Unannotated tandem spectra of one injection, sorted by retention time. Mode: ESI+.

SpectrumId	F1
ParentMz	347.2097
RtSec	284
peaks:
98.9455 [17]
105.0397 [15]
109.0716 [19]
119.0553 [15]
130.9734 [86]
148.9875 [28]
156.0121 [38]
167.0001 [22]
176.9852 [21]
191.0017 [16]
200.9876 [14]
228.0431 [14]
233.0179 [16]
293.0401 [42]
305.1600 [17]
311.0548 [38]
345.2321 [14]
347.2094 [100]
END

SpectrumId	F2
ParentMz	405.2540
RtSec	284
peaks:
81.0348 [2]
109.0731 [3]
121.0350 [2]
133.0393 [2]
147.0913 [4]
156.0110 [2]
161.0726 [2]
181.0813 [2]
183.0929 [3]
189.0052 [3]
189.1038 [3]
203.0522 [2]
221.0956 [3]
234.1163 [2]
363.2059 [15]
403.2443 [3]
403.2749 [3]
405.2540 [100]
END

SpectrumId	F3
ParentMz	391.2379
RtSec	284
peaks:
77.0020 [10]
91.0217 [10]
105.0010 [9]
145.0723 [6]
148.9980 [29]
152.0314 [6]
159.0883 [8]
160.0918 [6]
177.0661 [21]
182.0990 [6]
184.1069 [9]
312.1605 [7]
331.2016 [8]
347.1614 [10]
388.3204 [6]
389.1862 [11]
389.2253 [22]
391.2377 [100]
END

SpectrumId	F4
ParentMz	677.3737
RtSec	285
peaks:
152.0309 [1]
156.0129 [1]
277.0744 [11]
278.0784 [1]
347.1612 [4]
347.2124 [1]
347.6662 [1]
677.3729 [100]
END

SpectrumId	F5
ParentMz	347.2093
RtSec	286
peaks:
93.0380 [16]
95.0531 [18]
130.9736 [59]
131.0584 [21]
133.0737 [20]
145.0747 [23]
148.9868 [43]
156.0121 [48]
158.9725 [14]
159.0930 [17]
167.0001 [13]
191.0023 [20]
200.9877 [14]
293.0406 [35]
305.1628 [15]
311.0529 [22]
345.2263 [14]
347.2098 [100]
END

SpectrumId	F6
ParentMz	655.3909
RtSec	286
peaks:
85.0672 [9]
108.9976 [9]
127.0116 [17]
145.0240 [42]
150.0663 [13]
221.2108 [20]
239.2212 [93]
240.2212 [27]
313.2621 [16]
347.1634 [20]
383.2711 [30]
384.2733 [14]
401.2815 [100]
402.2872 [30]
424.0840 [9]
595.2504 [15]
623.1274 [14]
655.3976 [33]
END

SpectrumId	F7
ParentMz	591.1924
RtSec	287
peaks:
278.1148 [2]
300.9777 [3]
519.2358 [4]
555.2146 [100]
556.2182 [29]
557.2131 [34]
558.2172 [8]
591.1909 [3]
END

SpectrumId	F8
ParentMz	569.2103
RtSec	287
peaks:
100.0804 [100]
101.0833 [7]
120.0512 [58]
121.0550 [7]
184.0515 [6]
286.0633 [17]
287.0686 [6]
288.0594 [12]
314.0569 [8]
316.0576 [4]
392.2501 [3]
441.1633 [24]
442.1621 [7]
443.1636 [25]
444.1656 [3]
444.3070 [3]
567.3144 [6]
567.3621 [4]
END

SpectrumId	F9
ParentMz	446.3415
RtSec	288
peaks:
79.0186 [2]
100.0797 [3]
105.0388 [4]
109.0700 [2]
144.0766 [3]
159.0922 [2]
162.0865 [3]
236.1324 [68]
237.1359 [16]
285.2278 [3]
321.1298 [3]
383.2107 [3]
419.1665 [4]
428.3300 [12]
429.3356 [3]
444.2816 [3]
444.3624 [45]
446.3419 [100]
END

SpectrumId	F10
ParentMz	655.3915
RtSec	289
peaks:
84.9952 [8]
95.0540 [10]
109.0693 [8]
123.0886 [8]
145.0257 [9]
163.0354 [9]
207.0438 [7]
237.2017 [7]
239.2195 [81]
240.2242 [18]
257.2326 [12]
313.2623 [100]
314.2665 [19]
331.2755 [11]
345.1943 [10]
347.1626 [10]
401.2784 [13]
655.3962 [10]
END

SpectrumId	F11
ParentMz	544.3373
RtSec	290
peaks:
86.0627 [4]
104.0759 [24]
124.9715 [5]
184.0517 [100]
185.0554 [7]
258.0936 [2]
526.3256 [5]
544.3375 [16]
END

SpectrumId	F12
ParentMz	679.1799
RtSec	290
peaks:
121.0724 [11]
157.0530 [5]
184.0207 [10]
201.0496 [16]
277.0757 [12]
357.0939 [6]
383.0755 [9]
385.0913 [6]
393.0746 [5]
395.0708 [4]
401.0862 [11]
515.3145 [4]
585.1587 [11]
587.1570 [4]
621.1357 [11]
622.1427 [4]
623.1336 [7]
677.3740 [100]
END

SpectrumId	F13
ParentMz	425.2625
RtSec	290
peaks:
81.0347 [12]
91.0208 [14]
105.0378 [34]
109.0705 [100]
119.0560 [26]
131.0577 [13]
135.0538 [31]
143.0597 [17]
145.0750 [18]
147.0558 [14]
157.0771 [15]
159.0568 [35]
179.0663 [14]
179.0838 [12]
185.0730 [13]
194.0893 [13]
227.1237 [20]
327.1577 [52]
END

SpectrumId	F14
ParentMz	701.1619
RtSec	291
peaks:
325.2029 [8]
336.2414 [12]
347.2084 [14]
348.2115 [9]
365.2026 [9]
389.2311 [10]
405.2539 [10]
554.1731 [9]
563.1519 [17]
565.1463 [12]
595.2407 [11]
607.1411 [43]
608.1458 [12]
609.1484 [15]
665.1857 [100]
666.1865 [28]
667.1814 [21]
701.1598 [49]
END

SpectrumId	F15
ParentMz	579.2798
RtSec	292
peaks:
115.0069 [2]
148.9942 [3]
230.9755 [10]
248.9873 [7]
341.0404 [6]
353.2567 [100]
354.2600 [20]
355.2624 [3]
395.2706 [2]
481.3085 [2]
577.4152 [2]
579.2803 [11]
END

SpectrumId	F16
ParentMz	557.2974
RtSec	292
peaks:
71.0490 [3]
83.0503 [3]
85.0671 [6]
95.0531 [11]
97.0689 [4]
109.0704 [9]
123.0879 [6]
137.1055 [5]
190.9804 [5]
221.2094 [5]
239.2199 [60]
240.2238 [10]
257.2317 [11]
275.2434 [3]
313.2622 [100]
314.2653 [25]
315.2676 [4]
331.2736 [4]
END

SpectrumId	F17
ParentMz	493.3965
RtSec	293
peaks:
88.0056 [5]
95.0528 [4]
112.0451 [7]
113.0303 [4]
128.0430 [7]
130.0584 [53]
131.0421 [4]
131.0614 [7]
172.0739 [41]
173.0762 [3]
219.1926 [3]
236.1311 [11]
237.2042 [4]
416.3085 [13]
417.3131 [5]
434.3208 [65]
435.3248 [17]
493.3965 [100]
END

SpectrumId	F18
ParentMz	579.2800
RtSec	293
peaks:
212.9631 [2]
230.9757 [7]
248.9880 [5]
289.1243 [5]
321.2307 [9]
341.0411 [4]
353.2565 [100]
354.2582 [23]
355.2620 [3]
395.2686 [5]
402.2940 [5]
577.4168 [11]
579.2812 [10]
END

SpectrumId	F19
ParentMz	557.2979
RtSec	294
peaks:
71.0483 [3]
81.0351 [3]
85.0668 [6]
95.0528 [13]
97.0678 [3]
109.0711 [10]
123.0888 [6]
137.1061 [5]
190.9806 [4]
221.2105 [7]
239.2203 [62]
240.2246 [10]
257.2322 [12]
275.2442 [4]
313.2628 [100]
314.2663 [23]
331.2744 [4]
555.3615 [3]
END

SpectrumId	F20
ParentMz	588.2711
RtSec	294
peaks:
112.0457 [36]
121.0723 [5]
125.0679 [7]
137.0693 [6]
139.0853 [19]
142.0963 [4]
149.0708 [5]
152.0833 [6]
156.1138 [11]
168.1148 [8]
175.0888 [9]
193.1015 [7]
194.0976 [7]
212.1456 [100]
213.1490 [9]
224.1831 [18]
280.2134 [14]
330.2317 [6]
END

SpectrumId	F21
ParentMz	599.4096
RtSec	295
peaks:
119.0564 [19]
121.0727 [29]
143.0596 [18]
145.0751 [19]
151.0503 [18]
157.0772 [27]
165.0674 [46]
167.0835 [20]
171.0933 [22]
183.0963 [17]
203.1235 [18]
207.1175 [18]
209.1131 [18]
221.1351 [64]
233.1362 [51]
507.3444 [94]
508.3474 [32]
599.4096 [100]
END

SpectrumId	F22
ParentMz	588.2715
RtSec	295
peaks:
111.0866 [8]
112.0458 [38]
121.0723 [9]
125.0321 [7]
125.0674 [9]
139.0853 [18]
142.0957 [7]
152.0827 [7]
156.1131 [12]
175.0899 [6]
193.1029 [8]
212.1454 [100]
213.1482 [12]
224.1829 [17]
280.2132 [14]
435.1830 [21]
479.2117 [6]
555.2151 [11]
END

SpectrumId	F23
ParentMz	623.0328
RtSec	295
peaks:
289.9297 [6]
331.9432 [10]
351.9499 [6]
373.9546 [4]
393.9640 [20]
395.9591 [4]
413.9699 [11]
415.9652 [11]
455.9818 [14]
457.9803 [5]
475.9890 [17]
477.9849 [32]
478.9844 [4]
540.0043 [79]
541.0063 [9]
558.0157 [29]
623.0322 [100]
END

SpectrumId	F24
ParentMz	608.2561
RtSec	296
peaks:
95.0528 [4]
116.0416 [9]
234.1292 [34]
311.0161 [5]
320.2090 [6]
348.2046 [24]
349.2143 [5]
365.2188 [4]
402.2933 [46]
403.2975 [13]
406.2535 [6]
461.3689 [10]
462.3777 [4]
492.3229 [4]
520.3165 [6]
605.4521 [100]
606.4566 [48]
608.2557 [25]
END

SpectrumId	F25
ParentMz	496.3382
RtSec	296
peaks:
85.0670 [4]
86.0628 [2]
95.0530 [6]
109.0704 [4]
123.0875 [2]
124.9714 [5]
130.0572 [2]
184.0516 [100]
185.0556 [6]
236.1334 [3]
239.2201 [22]
240.2243 [5]
257.2332 [5]
313.2612 [39]
314.2646 [16]
331.2719 [2]
493.3927 [3]
494.3939 [3]
END

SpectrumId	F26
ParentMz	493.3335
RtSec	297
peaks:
85.0663 [11]
95.0529 [14]
109.0720 [7]
128.0427 [16]
129.0455 [7]
130.0574 [7]
137.1061 [9]
184.0520 [37]
239.2197 [44]
313.2613 [100]
314.2633 [18]
331.2753 [7]
391.2739 [10]
407.2699 [22]
419.1662 [11]
434.3221 [8]
490.3387 [10]
491.3839 [12]
END

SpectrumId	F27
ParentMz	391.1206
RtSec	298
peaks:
91.0208 [42]
103.0227 [42]
105.0390 [42]
117.0406 [35]
128.0339 [33]
129.0424 [85]
131.0577 [32]
141.0419 [29]
142.0515 [30]
143.0592 [100]
148.9987 [25]
157.0774 [43]
165.0464 [42]
166.0539 [24]
167.0617 [41]
173.1094 [21]
180.0715 [21]
185.1106 [37]
END

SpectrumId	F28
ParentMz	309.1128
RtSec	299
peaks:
79.0189 [21]
91.0212 [79]
103.0231 [95]
105.0389 [45]
115.0246 [42]
117.0402 [73]
128.0348 [87]
129.0420 [100]
131.0581 [36]
141.0434 [46]
142.0508 [24]
143.0594 [74]
153.0438 [22]
155.0611 [41]
157.0769 [27]
165.0466 [49]
166.0545 [23]
167.0620 [27]
END

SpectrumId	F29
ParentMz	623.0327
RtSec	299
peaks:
289.9299 [7]
329.9481 [5]
331.9419 [7]
351.9499 [7]
353.9468 [5]
393.9626 [21]
413.9730 [9]
415.9656 [12]
455.9827 [17]
457.9781 [5]
475.9890 [18]
477.9843 [32]
540.0044 [87]
541.0068 [9]
558.0163 [26]
623.0320 [100]
END

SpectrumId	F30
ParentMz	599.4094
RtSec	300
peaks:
107.0543 [17]
121.0722 [25]
143.0597 [20]
145.0756 [32]
151.0508 [20]
157.0763 [37]
165.0675 [57]
171.0948 [28]
173.1083 [18]
183.0956 [21]
203.1231 [23]
207.1196 [23]
209.1145 [17]
221.1354 [62]
233.1358 [49]
507.3451 [60]
508.3477 [29]
599.4088 [100]
END

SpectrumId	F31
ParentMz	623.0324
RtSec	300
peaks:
289.9296 [6]
331.9427 [8]
351.9513 [8]
353.9437 [4]
373.9548 [4]
393.9638 [17]
395.9590 [4]
413.9709 [9]
415.9648 [9]
455.9828 [13]
457.9817 [5]
475.9903 [17]
477.9858 [32]
540.0040 [79]
541.0081 [10]
558.0132 [24]
621.4153 [4]
623.0325 [100]
END

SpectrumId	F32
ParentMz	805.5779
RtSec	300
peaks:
398.3206 [6]
420.3019 [26]
421.3053 [7]
457.3952 [100]
458.3989 [30]
459.4007 [4]
479.3780 [4]
END

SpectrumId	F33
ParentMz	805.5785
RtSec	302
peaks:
116.0417 [2]
398.3187 [7]
420.3023 [23]
421.3046 [6]
457.3955 [100]
458.3990 [27]
459.4025 [4]
479.3756 [3]
END

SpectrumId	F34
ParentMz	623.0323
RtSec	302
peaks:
289.9286 [4]
331.9438 [9]
351.9518 [7]
393.9637 [19]
395.9610 [4]
413.9709 [10]
415.9653 [10]
455.9825 [14]
457.9765 [4]
475.9886 [18]
477.9854 [30]
540.0034 [81]
541.0062 [9]
558.0142 [26]
623.0326 [100]
END

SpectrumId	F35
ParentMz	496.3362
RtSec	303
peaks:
86.0625 [4]
104.0756 [21]
124.9716 [5]
184.0517 [100]
185.0555 [6]
258.0953 [2]
313.2622 [4]
478.3250 [5]
496.3353 [15]
END

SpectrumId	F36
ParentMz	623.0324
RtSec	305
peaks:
289.9286 [3]
331.9431 [6]
351.9514 [4]
373.9550 [3]
393.9638 [12]
395.9632 [3]
413.9683 [8]
415.9650 [8]
455.9826 [12]
457.9770 [4]
475.9893 [12]
477.9853 [23]
540.0030 [60]
541.0070 [6]
558.0153 [18]
621.2618 [3]
621.4178 [100]
623.0323 [72]
END

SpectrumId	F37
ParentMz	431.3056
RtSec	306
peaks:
95.0529 [7]
97.0690 [6]
106.0191 [48]
116.0054 [26]
121.0727 [7]
135.0898 [6]
145.0349 [100]
146.0392 [10]
163.0473 [23]
233.2091 [13]
251.2208 [19]
280.2501 [36]
281.2552 [8]
298.2615 [12]
326.2589 [11]
395.2816 [8]
413.2943 [7]
429.2546 [23]
END

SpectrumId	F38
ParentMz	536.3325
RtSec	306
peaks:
104.0759 [33]
105.0787 [2]
132.0748 [12]
133.0768 [1]
518.3218 [1]
533.3641 [27]
534.3677 [13]
536.3323 [100]
END

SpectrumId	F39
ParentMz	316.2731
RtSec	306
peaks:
70.0291 [6]
81.0354 [5]
88.0422 [36]
95.0528 [7]
105.0392 [4]
106.0551 [100]
107.0583 [7]
109.0697 [3]
133.0725 [3]
143.0586 [3]
145.0754 [5]
157.0759 [5]
159.0909 [3]
171.0945 [3]
255.2165 [66]
256.2196 [7]
298.2617 [23]
316.2727 [3]
END

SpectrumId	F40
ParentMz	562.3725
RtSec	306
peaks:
72.9941 [2]
81.0338 [2]
86.0633 [3]
104.0761 [76]
105.0807 [4]
132.0748 [19]
286.1706 [3]
371.1556 [2]
401.1513 [3]
419.1683 [3]
437.1778 [2]
461.1644 [3]
501.2806 [4]
559.1342 [5]
560.1331 [5]
560.3518 [2]
560.4050 [2]
562.3722 [100]
END

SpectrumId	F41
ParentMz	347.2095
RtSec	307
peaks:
93.0375 [5]
105.0402 [12]
107.0528 [9]
119.0576 [7]
129.0437 [6]
137.0309 [6]
143.0607 [6]
145.0764 [6]
147.0919 [5]
157.0764 [10]
169.0790 [5]
193.0792 [5]
201.1574 [5]
223.0721 [5]
240.2502 [6]
305.1597 [11]
329.2799 [5]
347.2091 [100]
END

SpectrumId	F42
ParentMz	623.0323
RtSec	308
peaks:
289.9299 [5]
290.9154 [4]
331.9430 [8]
351.9499 [8]
353.9452 [4]
373.9573 [4]
393.9636 [15]
413.9712 [10]
415.9662 [9]
455.9816 [15]
457.9771 [5]
475.9896 [17]
477.9854 [32]
540.0040 [84]
541.0087 [9]
558.0171 [26]
621.4182 [9]
623.0322 [100]
END

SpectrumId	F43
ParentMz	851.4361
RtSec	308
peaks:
138.1019 [10]
251.1434 [11]
308.1863 [37]
371.1533 [11]
431.2702 [21]
432.2849 [8]
485.2771 [16]
486.2870 [10]
516.2429 [19]
544.2372 [11]
641.2969 [8]
738.3502 [9]
807.4473 [12]
808.4569 [8]
823.4383 [44]
824.4493 [20]
849.5959 [8]
851.4375 [100]
END

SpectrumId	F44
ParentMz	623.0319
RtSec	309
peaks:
289.9297 [5]
331.9442 [10]
351.9510 [6]
393.9641 [20]
413.9707 [12]
415.9660 [10]
455.9825 [15]
457.9783 [6]
475.9880 [17]
477.9853 [30]
540.0040 [85]
541.0050 [9]
558.0154 [26]
621.4169 [5]
623.0316 [100]
END

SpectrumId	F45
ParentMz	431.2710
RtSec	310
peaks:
119.0564 [5]
131.0582 [10]
135.0524 [6]
143.0583 [7]
145.0357 [10]
145.0745 [12]
147.0918 [6]
157.0766 [6]
159.0920 [10]
171.0917 [5]
185.1109 [5]
197.1123 [7]
209.1144 [6]
383.1841 [5]
389.2211 [15]
390.2248 [6]
429.2562 [11]
431.2712 [100]
END

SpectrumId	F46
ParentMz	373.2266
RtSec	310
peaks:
91.0209 [10]
107.0541 [13]
117.0414 [6]
136.0338 [6]
137.0200 [14]
173.0740 [8]
276.8752 [7]
284.9945 [5]
306.2305 [50]
313.2112 [5]
331.1729 [10]
342.2549 [16]
353.1380 [5]
354.2312 [5]
371.1531 [16]
371.2116 [7]
371.2693 [23]
373.2250 [100]
END

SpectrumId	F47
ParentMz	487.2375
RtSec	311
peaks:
91.0211 [3]
134.0689 [8]
155.0063 [2]
177.9926 [2]
244.1140 [54]
245.1178 [8]
327.1568 [34]
328.1605 [7]
387.1809 [100]
388.1842 [24]
389.1852 [3]
401.1603 [2]
419.1722 [3]
453.2575 [5]
485.2833 [6]
487.2414 [3]
END

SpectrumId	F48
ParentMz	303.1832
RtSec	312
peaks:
91.0208 [12]
93.0364 [9]
95.0535 [5]
104.0771 [6]
105.0397 [10]
107.0558 [7]
117.0395 [7]
119.0569 [8]
131.0585 [10]
133.0751 [5]
135.0893 [4]
139.0486 [16]
145.0750 [6]
167.0476 [27]
181.0634 [9]
182.0719 [100]
183.0741 [8]
230.0894 [4]
END

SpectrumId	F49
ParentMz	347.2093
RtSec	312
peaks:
91.0205 [19]
105.0389 [34]
107.0545 [31]
119.0570 [100]
131.0582 [25]
133.0736 [39]
145.0758 [36]
147.0916 [24]
157.0768 [23]
159.0927 [57]
169.0777 [42]
171.0932 [19]
183.0960 [23]
197.1125 [35]
211.1295 [48]
253.1785 [17]
267.1972 [35]
347.2083 [65]
END

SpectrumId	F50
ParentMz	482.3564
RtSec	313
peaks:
86.0625 [12]
104.0756 [100]
105.0795 [5]
116.0411 [29]
124.9716 [25]
158.0565 [16]
166.0391 [4]
184.0516 [95]
185.0546 [5]
377.2945 [8]
393.2901 [35]
394.2933 [9]
395.2086 [4]
406.3244 [15]
424.3352 [33]
425.3383 [9]
480.3592 [4]
482.3564 [66]
END

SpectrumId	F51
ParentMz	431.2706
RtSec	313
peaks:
70.0288 [4]
98.0283 [7]
116.0413 [3]
131.0585 [4]
145.0741 [4]
154.0242 [4]
157.0786 [4]
161.0709 [8]
189.0743 [4]
318.1492 [6]
365.1988 [8]
389.2226 [19]
390.2223 [5]
415.2040 [4]
428.2092 [12]
429.2123 [9]
429.2506 [4]
431.2701 [100]
END

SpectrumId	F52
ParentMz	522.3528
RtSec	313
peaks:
86.0627 [3]
104.0758 [21]
124.9712 [4]
184.0516 [100]
185.0554 [7]
236.1322 [20]
237.1370 [3]
258.0938 [2]
339.2786 [4]
504.3524 [5]
505.3464 [2]
END

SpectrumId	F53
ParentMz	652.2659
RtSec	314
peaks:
246.1668 [7]
302.1969 [27]
303.2004 [4]
330.1935 [26]
331.1955 [5]
362.2216 [60]
363.2247 [13]
388.2379 [3]
390.2174 [83]
391.2208 [18]
392.2241 [3]
448.2618 [19]
449.2662 [5]
590.2446 [9]
592.2437 [8]
593.2453 [3]
650.2672 [100]
652.2656 [91]
END

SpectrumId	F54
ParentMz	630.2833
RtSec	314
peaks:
112.0458 [72]
119.0566 [10]
125.0315 [13]
125.0681 [15]
139.0858 [18]
142.0964 [11]
143.0443 [17]
149.0708 [10]
156.1138 [21]
175.0894 [22]
193.1020 [18]
194.0975 [13]
212.1451 [16]
224.1830 [100]
225.1862 [15]
280.2137 [49]
330.2324 [26]
348.2433 [18]
END

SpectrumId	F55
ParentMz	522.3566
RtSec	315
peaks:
86.0612 [2]
100.0796 [3]
104.0762 [21]
117.0397 [2]
124.9719 [7]
144.0761 [5]
184.0518 [100]
185.0555 [7]
236.1326 [19]
237.1335 [2]
339.2771 [3]
415.1783 [3]
433.1852 [3]
433.2814 [3]
474.2212 [2]
504.3497 [6]
505.3481 [2]
END

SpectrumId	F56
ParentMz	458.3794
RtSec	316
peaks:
116.0406 [2]
144.0753 [2]
189.0697 [2]
379.1522 [1]
397.1631 [2]
398.2591 [67]
398.3165 [2]
399.2622 [21]
400.2633 [2]
415.1758 [3]
433.1876 [6]
451.1990 [4]
458.3795 [100]
END

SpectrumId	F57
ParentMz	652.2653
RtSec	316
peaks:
246.1679 [8]
296.1306 [5]
302.1963 [34]
303.1991 [5]
330.1933 [32]
331.1968 [7]
362.2212 [73]
363.2254 [16]
390.2177 [100]
391.2230 [23]
409.2431 [7]
448.2615 [21]
449.2660 [7]
518.3365 [7]
590.2472 [13]
592.2425 [10]
650.2672 [98]
652.2647 [96]
END

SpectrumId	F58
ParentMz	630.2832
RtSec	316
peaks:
112.0455 [99]
125.0676 [27]
142.0957 [24]
143.0446 [34]
156.1142 [33]
175.0889 [35]
193.1021 [20]
194.0973 [25]
224.1832 [100]
280.2122 [59]
296.1523 [20]
330.2300 [38]
348.2381 [19]
414.1752 [35]
432.1855 [44]
547.3555 [53]
548.3617 [21]
627.4526 [33]
END

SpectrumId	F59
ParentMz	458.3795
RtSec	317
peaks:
97.0698 [1]
116.0413 [4]
144.0751 [3]
158.0568 [2]
379.1534 [7]
380.3077 [2]
397.1640 [6]
398.2588 [39]
398.3175 [3]
399.2623 [13]
400.2645 [2]
415.1765 [11]
416.1807 [1]
433.1875 [29]
434.1914 [4]
451.1994 [24]
452.2014 [5]
458.3792 [100]
END

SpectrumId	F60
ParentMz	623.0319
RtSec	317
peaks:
289.9303 [5]
331.9430 [9]
351.9492 [6]
353.9467 [4]
393.9625 [18]
413.9688 [9]
415.9648 [11]
455.9813 [15]
457.9785 [5]
475.9886 [15]
477.9846 [26]
540.0037 [80]
541.0082 [9]
558.0154 [27]
623.0312 [100]
END

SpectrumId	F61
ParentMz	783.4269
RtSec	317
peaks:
313.2604 [1]
385.1719 [1]
423.2018 [1]
431.2687 [1]
433.1824 [1]
451.1917 [1]
488.2622 [4]
489.2678 [1]
741.3572 [1]
759.3645 [4]
760.3674 [2]
761.3647 [1]
777.3756 [5]
778.3790 [2]
779.3797 [1]
780.3843 [1]
781.1917 [1]
783.4276 [100]
END

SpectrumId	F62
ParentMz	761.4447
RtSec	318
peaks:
134.0690 [5]
135.0533 [24]
136.0564 [3]
268.1548 [38]
269.1582 [7]
296.1515 [100]
297.1548 [22]
298.1580 [2]
338.2330 [6]
409.2412 [90]
410.2446 [29]
411.2490 [4]
433.1882 [3]
451.2018 [3]
633.4005 [7]
634.4047 [3]
END

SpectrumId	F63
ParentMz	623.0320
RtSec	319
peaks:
289.9299 [6]
331.9425 [9]
351.9509 [7]
353.9460 [4]
393.9624 [18]
395.9579 [4]
413.9688 [8]
415.9655 [11]
455.9825 [15]
457.9781 [5]
475.9904 [18]
477.9847 [30]
540.0043 [81]
541.0051 [10]
558.0139 [26]
588.1340 [9]
623.0319 [100]
END

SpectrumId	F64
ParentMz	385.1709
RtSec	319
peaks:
91.0195 [4]
92.0241 [2]
105.0408 [6]
143.0577 [3]
145.0757 [3]
146.0766 [3]
157.0762 [2]
159.0559 [2]
169.0759 [3]
183.0938 [2]
196.0650 [2]
272.2271 [2]
323.1884 [4]
347.2065 [2]
359.2136 [2]
360.2181 [3]
383.2689 [14]
385.1694 [100]
END

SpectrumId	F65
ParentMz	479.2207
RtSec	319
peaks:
104.0767 [12]
184.0524 [14]
379.1542 [24]
395.1290 [12]
395.2048 [13]
397.1649 [28]
406.3265 [12]
411.1278 [10]
415.1749 [18]
424.3356 [19]
433.1884 [100]
434.1906 [31]
435.1914 [11]
440.1154 [11]
449.1582 [27]
450.1665 [11]
451.1993 [84]
452.2042 [19]
END

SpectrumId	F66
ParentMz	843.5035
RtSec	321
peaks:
321.1369 [1]
411.1151 [1]
417.2556 [1]
421.2259 [6]
422.2308 [1]
433.1888 [1]
451.1945 [1]
569.3290 [12]
570.3315 [4]
571.3337 [1]
608.3078 [1]
712.4087 [3]
713.4130 [1]
730.4182 [17]
731.4227 [8]
732.4199 [2]
843.5040 [100]
END

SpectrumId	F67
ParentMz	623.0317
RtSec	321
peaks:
289.9296 [5]
331.9437 [7]
351.9515 [7]
353.9469 [4]
393.9625 [16]
413.9707 [12]
415.9657 [9]
455.9824 [12]
457.9774 [4]
475.9900 [14]
477.9853 [27]
540.0042 [71]
541.0074 [8]
558.0153 [22]
623.0324 [100]
END

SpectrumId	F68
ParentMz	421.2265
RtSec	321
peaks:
105.0376 [6]
107.0542 [16]
143.0362 [8]
146.9566 [9]
171.0341 [7]
173.0069 [4]
188.0315 [100]
202.0775 [5]
207.0135 [8]
221.0362 [5]
258.9840 [4]
276.9926 [6]
321.1333 [12]
379.1549 [13]
380.1565 [6]
397.1621 [11]
415.1752 [14]
421.2297 [13]
END

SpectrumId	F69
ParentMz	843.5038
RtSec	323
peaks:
168.0787 [2]
373.2269 [2]
375.2410 [2]
385.1725 [3]
433.1866 [2]
433.2792 [2]
470.3201 [4]
515.3148 [13]
516.3195 [5]
569.3307 [12]
570.3333 [4]
608.3140 [2]
712.4113 [2]
730.4188 [19]
731.4261 [12]
732.4215 [4]
841.5929 [3]
843.5043 [100]
END

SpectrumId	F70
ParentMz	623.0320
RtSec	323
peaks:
289.9309 [4]
290.9140 [5]
331.9439 [10]
351.9511 [5]
393.9631 [18]
413.9702 [11]
415.9658 [11]
455.9824 [16]
457.9765 [5]
475.9894 [17]
477.9848 [33]
540.0028 [80]
541.0048 [10]
547.3579 [4]
558.0153 [27]
623.0314 [100]
END

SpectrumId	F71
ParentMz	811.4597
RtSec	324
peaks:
385.1693 [2]
433.2840 [1]
468.3640 [2]
548.2633 [2]
809.4486 [54]
811.4583 [100]
END

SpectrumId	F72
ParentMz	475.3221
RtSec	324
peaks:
130.0589 [49]
131.0610 [19]
172.0742 [27]
173.0761 [13]
236.1311 [20]
313.2620 [10]
395.3276 [24]
412.3342 [9]
413.3369 [61]
414.3426 [21]
415.1769 [15]
433.1905 [9]
442.3852 [42]
443.3851 [17]
472.3269 [9]
472.4150 [100]
473.3405 [37]
473.4172 [36]
END

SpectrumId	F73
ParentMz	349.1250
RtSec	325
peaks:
119.0570 [17]
131.0581 [21]
143.0591 [23]
145.0752 [24]
155.0611 [22]
157.0763 [25]
159.0927 [35]
169.0783 [50]
171.0939 [16]
183.0952 [53]
185.1109 [55]
197.1121 [28]
211.1292 [40]
225.1461 [71]
267.1956 [41]
268.2010 [16]
347.1267 [64]
349.1251 [100]
END

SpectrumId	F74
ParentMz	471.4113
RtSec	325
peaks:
70.0280 [3]
88.0053 [5]
105.0389 [2]
112.0455 [5]
113.0289 [4]
128.0430 [5]
130.0585 [46]
131.0618 [3]
140.0435 [2]
172.0739 [32]
173.0775 [3]
236.1339 [2]
394.3246 [17]
395.3273 [6]
412.3351 [58]
413.3383 [18]
414.3427 [2]
471.4110 [100]
END

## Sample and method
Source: Rivulariaceae (cyanobacteria)
Acquired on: maXis
Method: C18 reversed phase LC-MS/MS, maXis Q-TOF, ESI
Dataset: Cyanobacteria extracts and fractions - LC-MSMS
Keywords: Rivulariaceae, Cyanobacteria
MassIVE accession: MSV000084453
